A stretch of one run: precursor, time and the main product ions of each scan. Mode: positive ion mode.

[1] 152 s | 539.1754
strong (>30%): 539.1741
medium (5-30%): 113.0609 419.2277 463.2595 523.2562 537.1614
weak (<5%): 106.0783 127.0731 161.0626 239.0832 337.0885 337.8710 353.9543 355.0639 376.1468 381.1550 412.9658 437.2225 440.2397 453.0938 460.2599 474.1136 499.0997 508.2728 522.2385 525.0929

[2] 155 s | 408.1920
strong (>30%): 408.1918
medium (5-30%): 165.0288 176.9316 210.9857 286.7103 301.0306
weak (<5%): 99.9837 135.1148 175.1372 187.0592 215.9705 218.9966 248.9166 251.0734 255.0552 291.9403 305.1544 331.1806 340.9762 351.0862 362.8366 363.1436 364.1678 385.1069 406.0865

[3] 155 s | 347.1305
strong (>30%): 347.1325
medium (5-30%): 104.0284 118.9808 206.0975 207.1052 212.0714 217.0601 250.8487 291.8925 301.8963 304.0863 304.1151 323.9558 328.1893

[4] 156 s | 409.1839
strong (>30%): 407.1879 409.1860

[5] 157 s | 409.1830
strong (>30%): 407.1887
medium (5-30%): 409.1848
weak (<5%): 349.1837

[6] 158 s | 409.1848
strong (>30%): 407.1888
medium (5-30%): 349.1828 409.1876

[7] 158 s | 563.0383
strong (>30%): 293.0151
medium (5-30%): 271.0232 294.0173 295.0119 481.2629
weak (<5%): 77.0394 297.1985 311.0177 363.0060 383.0786 407.0560 533.1906

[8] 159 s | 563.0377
strong (>30%): 293.0133
medium (5-30%): 294.0143 295.0117 311.0239 481.2572
weak (<5%): 428.9901 482.2672

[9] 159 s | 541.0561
strong (>30%): 156.0117 271.0321
medium (5-30%): 116.0301 272.0342 273.0326
weak (<5%): 157.0150 158.0038

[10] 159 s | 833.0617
strong (>30%): 293.0154
medium (5-30%): 294.0152 295.0105 311.0235 563.0377 564.0401 565.0381

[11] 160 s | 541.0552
strong (>30%): 156.0133 271.0323
medium (5-30%): 272.0367 273.0273
weak (<5%): 157.0131

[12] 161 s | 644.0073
strong (>30%): 644.0098
medium (5-30%): 135.1164 243.9369 271.0265 314.9967 335.2890 361.7452 374.1170 377.1479 431.0681 433.0967 509.0723 510.7936 551.7328 562.0099 563.2281 565.2598 573.6097 601.9675 602.0330 626.3381 631.2650 640.9990 641.2406 642.0205 642.1315 642.2500 642.4930

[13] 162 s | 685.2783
strong (>30%): 133.0868 415.2529 416.2612
medium (5-30%): 89.0597 131.0735 156.0143 177.1117 211.1468 222.8568 263.1466 271.0344 319.0551 338.0035 369.1063 371.2230 432.7587 437.2310 453.9079 481.9283 508.2029 516.0104 539.9802 582.0356 593.0314 593.9262 622.0275 625.0021 677.9941

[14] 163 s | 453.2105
strong (>30%): 451.2156 453.2120
medium (5-30%): 393.2085

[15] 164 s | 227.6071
strong (>30%): 161.0660 163.0269 183.0797 205.0935 207.0557
medium (5-30%): 82.9775 95.0912 97.1172 139.0505 146.0213 148.0540 154.8757 160.0524 161.0927 173.0030 174.0753 181.0353 186.9576 189.0465 196.0904 225.0672
weak (<5%): 161.0127 163.9426 166.0256 206.9265 212.9881

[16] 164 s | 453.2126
strong (>30%): 451.2148
medium (5-30%): 393.2107 453.2135

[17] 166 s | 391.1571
strong (>30%): 319.1414 391.1588
medium (5-30%): 134.0107 231.0834 261.1295 348.7005
weak (<5%): 152.0751 188.9118 206.1355 212.2647 233.0952 249.9677 264.9422 271.9319 295.1121 302.8667 322.0166 325.0631 328.0050 329.1675 333.1499 345.1559 385.6602 388.2316 389.1739 389.2487

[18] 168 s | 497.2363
strong (>30%): 495.2400 497.2364

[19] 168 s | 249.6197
strong (>30%): 145.0181 163.0267 181.0400 183.0789 196.0882 205.0908 207.0533 227.1031
medium (5-30%): 76.0514 126.0461 139.0558 143.0002 161.0681 162.0137 174.0683 189.0455 204.0834 205.0434 223.0525 225.0642 228.1123 233.0704 237.0757 247.7914
weak (<5%): 163.0619 183.9715 223.0980 230.2602

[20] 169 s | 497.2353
strong (>30%): 495.2412 497.2352

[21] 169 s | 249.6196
strong (>30%): 145.0174 161.0638 163.0235 183.0791 205.0924 207.0567 227.1058 233.0704
medium (5-30%): 90.0618 103.0728 117.0929 127.0066 139.0512 152.0639 153.0760 157.9986 161.0154 174.0693 181.0372 187.0368 189.0465 196.0910 205.0471 215.0645 225.0721 231.1160 239.9572 240.1100

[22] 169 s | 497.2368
strong (>30%): 495.2416
medium (5-30%): 437.2357 497.2365

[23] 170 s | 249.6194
strong (>30%): 139.0534 161.0637 163.0291 189.0444 205.0934 207.0522 227.1057 233.0717
medium (5-30%): 118.0440 126.0447 131.0275 138.0528 140.9866 147.0156 164.0391 175.0783 183.0799 203.0574 208.0555 212.9783 218.0984

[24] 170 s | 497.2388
strong (>30%): 495.2418
medium (5-30%): 437.2344 497.2393

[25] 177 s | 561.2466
strong (>30%): 89.0615 133.0864 547.3333 561.2513
medium (5-30%): 87.0456 113.0567 163.0267 178.1158 187.1507 209.0821 227.0562 227.0930 274.1316 279.1398 284.1837 295.9814 309.1977 373.1885 399.2647 421.0921 490.3714 503.3096 541.3864 545.2454 547.2483 548.3295 558.2560 559.2726

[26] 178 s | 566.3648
strong (>30%): 547.3318 564.3590
medium (5-30%): 89.0604 133.0857 177.1126 548.3355 566.3631
weak (<5%): 221.1371 549.3406

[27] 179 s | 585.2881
strong (>30%): 583.2955 585.2890

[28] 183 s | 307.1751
strong (>30%): 89.0609 133.0869
medium (5-30%): 107.0857 133.0616 134.0946 144.0776 155.1005 159.0664 163.0189 165.0628 166.0928 175.0630 175.1014 176.0832 178.1149 188.1080 193.0675 195.8060 199.0924 210.1223 221.1390 230.9897 245.1167 249.0883 285.0692 287.1564 291.1170 305.1443

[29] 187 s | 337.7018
strong (>30%): 89.0600 133.0871 144.0792 166.0903 188.1044 315.1586 329.1913
medium (5-30%): 107.0757 134.0938 145.0151 154.0711 163.0296 177.1095 207.0560 218.1039 221.1399 232.1346 233.0691 251.0813 252.0871 277.1024 283.1789 295.1060 297.1936 307.6958 309.2018 321.1189 329.6874

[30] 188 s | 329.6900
strong (>30%): 89.0591 133.0858 144.0778 177.1122
medium (5-30%): 134.0917 151.0942 166.0899 175.0794 188.1054 210.1179 221.1376 232.1323 265.1721 283.1758 303.1433 309.1952 329.6855
weak (<5%): 90.0656 91.0531 91.0728 124.0844 177.1585 188.0756 217.1110 239.1412 278.8913 307.1739 325.0637

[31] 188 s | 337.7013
strong (>30%): 89.0605 133.0867 144.0786 166.0905 188.1046
medium (5-30%): 134.0897 163.0275 177.1123 189.0428 207.0480 210.1166 218.0994 221.1411 225.0665 232.1288 233.0700 240.1089 249.1222 251.0861 254.1448 271.1244 277.0919 307.1743 315.1527 315.6569 321.1228 329.1911 329.6837

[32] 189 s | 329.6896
strong (>30%): 89.0591 133.0886 144.0778 166.0925 177.1158 188.1034
medium (5-30%): 85.0264 90.0639 92.0798 103.0368 107.0718 131.0697 134.0883 143.9078 153.0766 159.0039 178.1149 191.1448 199.0890 210.1141 217.0923 218.1133 221.1105 221.1346 232.1275 283.1687 307.6808 310.1932

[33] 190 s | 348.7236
strong (>30%): 89.0609 133.0861 177.1133 347.1697
medium (5-30%): 87.0422 124.0808 144.0793 146.0932 155.0996 166.0898 199.1246 221.1382 243.1463 340.2169
weak (<5%): 80.0531 102.0689 107.0742 117.0939 121.1091 131.0754 142.0918 156.0935 175.0962 178.1140 188.0988 274.1661 303.1751 309.1931

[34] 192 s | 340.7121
strong (>30%): 89.0600 133.0869 177.1126
medium (5-30%): 80.0550 102.0694 124.0810 146.0937 155.0995 164.1047 168.1084 178.1127 199.1264 221.1372
weak (<5%): 90.0636 107.0702 131.0716 142.0943 175.0967 239.1501 243.1514 309.1882 327.2033

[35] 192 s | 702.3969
strong (>30%): 702.3958
weak (<5%): 89.0611 698.4447 699.4493

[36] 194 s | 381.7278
strong (>30%): 89.0605 133.0869 166.0911 177.1126 188.1045 210.1145 373.2110
medium (5-30%): 80.9741 87.0415 90.0653 134.0912 144.0795 168.9575 189.0428 221.1386 222.1422 232.1309 233.0705 239.1540 251.0810 254.1397 283.1770 350.2074 359.1764 362.7253 371.2080 373.7154 374.7211

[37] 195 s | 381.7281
strong (>30%): 89.0597 133.0858 166.0908 177.1123 188.1046 210.1180 373.2171
medium (5-30%): 87.0427 102.0663 124.0812 134.0894 144.0787 199.1230 221.1359 232.1328 254.1439 265.1655 276.1569 283.1727 287.1505 298.6901 359.1866 362.2263 362.7258 363.2301 371.2354 373.7195 374.2208

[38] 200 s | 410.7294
strong (>30%): 87.0460 89.0591 173.0821 195.1008 199.1261 261.1327 402.2088 402.7191
medium (5-30%): 80.0555 124.0798 131.0697 133.0871 144.0711 164.1055 197.1072 217.0955 221.1382 247.1051 268.9288 298.1683 349.1859 373.2134 379.1255 389.1749 393.1817 393.2067 400.7426 409.2159

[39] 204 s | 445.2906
strong (>30%): 89.0609 133.0868 177.1130 221.1393 428.2649 439.2554
medium (5-30%): 87.0451 102.0702 124.0832 134.0900 144.0766 155.1002 166.0944 188.1037 199.1281 210.1212 232.1307 233.0748 254.1438 265.1660 283.1730 298.1731 406.2596 428.7682 436.7764 437.2806 439.7524 443.2377

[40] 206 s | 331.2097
strong (>30%): 331.2100
medium (5-30%): 329.1956
weak (<5%): 97.0997 105.0364 181.0396 200.8651 207.1196 219.1248 232.9853 238.9121 241.1066 246.8560 252.0984 257.0552 275.0286 295.1124 328.6663 328.9150

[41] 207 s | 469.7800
strong (>30%): 89.0592 133.0857 144.0775 177.1104 188.1026 254.1428 450.2734 458.7886 461.2682
medium (5-30%): 87.0424 103.0376 117.0891 166.0906 195.1250 199.1275 210.1184 221.1387 232.1293 233.0750 243.1469 251.0824 276.1582 298.1672 451.7877 461.7747 462.2699 467.8098 469.7755

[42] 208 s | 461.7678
strong (>30%): 89.0607 133.0854 177.1123
medium (5-30%): 79.0553 80.0563 87.0440 90.0628 102.0689 124.0822 144.0769 146.0936 155.0986 166.0897 175.0941 188.1022 199.1250 200.1236 207.0845 208.1353 210.1199 221.1360 232.1303 239.1476 243.1584 283.1852 371.7185 459.2905 460.2493

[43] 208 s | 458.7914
strong (>30%): 89.0606 133.0865 177.1144 221.1355
medium (5-30%): 90.0647 103.0406 107.0715 124.0812 131.0724 144.0781 155.0986 161.1161 166.0920 175.0968 199.1266 206.1123 210.1143 222.1407 223.1668 243.1544 254.1369 384.2266 409.2108 428.2627 437.2513 439.2492 450.2778 457.2363

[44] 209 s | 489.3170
strong (>30%): 89.0604 133.0846 144.0791 177.1138 480.8048 483.2787 487.2636
medium (5-30%): 80.0558 117.0923 124.0853 166.0887 199.1258 208.1374 210.1196 221.1385 232.1312 239.1439 240.1124 254.1448 309.1969 391.2102 472.2861 472.7946 481.3001 483.7813 484.2785 487.7724 489.3180

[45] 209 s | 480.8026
strong (>30%): 89.0601 133.0858 177.1122 221.1380 479.2461
medium (5-30%): 87.0459 90.0652 131.0717 134.0886 144.0765 146.0943 155.1007 166.0898 168.1108 175.0984 188.1047 199.1254 210.1173 222.1410 232.1267 243.1556 254.1390 283.1746 309.1853 353.2209 472.2922 472.7888 480.7982

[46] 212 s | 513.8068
strong (>30%): 89.0596 133.0869 177.1123 254.1421 505.2912 513.8021
medium (5-30%): 80.0559 134.0897 144.0770 155.0986 166.0889 175.0927 188.1036 210.1188 221.1386 232.1335 243.1539 265.1647 276.1605 491.2704 494.3016 494.8001 502.8202 503.3213 503.8271 505.7960 506.2888 511.3246

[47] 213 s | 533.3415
strong (>30%): 89.0599 133.0856 177.1138 524.8265 527.3057
medium (5-30%): 134.0880 135.0985 144.0795 166.0910 178.1167 188.1043 210.1153 221.1411 232.1283 254.1369 265.1623 317.7082 318.1991 480.8037 516.3167 516.8170 525.3357 525.8288 526.3376 527.2535 527.8104 531.7869 533.3428

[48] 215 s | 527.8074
strong (>30%): 89.0600 133.0856 177.1133
medium (5-30%): 80.0555 87.0462 102.0681 124.0804 131.0724 144.0773 146.0910 166.0921 199.1244 210.1187 219.1240 221.1414 230.1550 232.1298 233.1412 243.1486 254.1435 265.1687 309.1902 516.8111 525.3175
weak (<5%): 134.0858 178.1150 188.1084 527.8067

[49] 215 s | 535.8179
strong (>30%): 89.0600 133.0850 177.1128 527.3070
medium (5-30%): 80.0550 102.0684 124.0813 144.0768 155.1004 166.0907 175.0990 188.0980 199.1239 221.1373 232.1253 243.1507 254.1428 265.1658 276.1602 298.1732 516.3115 524.8329 525.3244 525.8334 527.8084 528.3110 533.3436 535.8171

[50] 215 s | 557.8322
strong (>30%): 89.0610 133.0869 177.1121 546.8453 549.3196 557.8303
medium (5-30%): 90.0636 144.0782 155.0983 166.0909 188.1058 199.1255 210.1159 221.1435 232.1302 254.1419 265.1655 276.1584 298.1690 309.1915 327.1998 505.3015 538.3298 547.3450 547.8429 549.8232 550.3296 555.8538

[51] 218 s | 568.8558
strong (>30%): 89.0603 133.0854 177.1124 221.1377
medium (5-30%): 87.0452 90.0627 124.0822 131.0696 134.0908 144.0772 155.1004 166.0893 175.0943 188.1056 199.1262 210.1156 232.1276 243.1529 254.1427 265.1681 276.1600 298.1676 353.2155 560.3419 567.3028 568.8608
weak (<5%): 117.0927 415.2644

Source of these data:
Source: Homo sapiens
Instrument: maXis impact HD
Method: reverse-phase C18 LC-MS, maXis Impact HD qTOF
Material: stool (fecal swab)
Extract: 90% ethanol-water
Study: American Gut Phase 1 - Metabolomics
Accession: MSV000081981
